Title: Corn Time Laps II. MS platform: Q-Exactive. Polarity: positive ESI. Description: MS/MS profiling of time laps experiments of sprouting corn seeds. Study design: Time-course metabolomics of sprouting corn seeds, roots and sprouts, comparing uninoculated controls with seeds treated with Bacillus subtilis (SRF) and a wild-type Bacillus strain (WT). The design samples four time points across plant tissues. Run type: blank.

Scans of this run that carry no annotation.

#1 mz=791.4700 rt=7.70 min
strong	198.9743	791.4805
weak	81.0697	86.0965	124.9375	146.9818	176.9923	184.0734	216.9856	301.2109	325.2101	437.2050	461.2032	489.2600	513.2585	535.2433	597.4835	608.4713	619.4707	732.4648

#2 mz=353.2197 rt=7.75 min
strong	148.0869	230.1401
weak	83.0606	124.0870	189.1135	254.1394

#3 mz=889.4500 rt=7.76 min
strong	335.1665	471.1598
weak	81.0701	93.0701	95.0855	188.9247	208.9290	226.9403	268.9518	296.9445	310.9621	313.2731	314.9565	331.1359	333.1496	334.9626	353.1761	379.7217	391.1917	415.1314	465.1740	483.1842	498.9727	575.5025	591.1974	647.4327	727.3984	745.4809

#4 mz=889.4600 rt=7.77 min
strong	335.1667	471.1589
weak	81.0702	84.0810	95.0854	119.8949	127.8431	188.9242	226.9406	313.2735	314.9560	333.1501	337.2692	415.1344	445.9218	465.1670	575.4991	609.2177
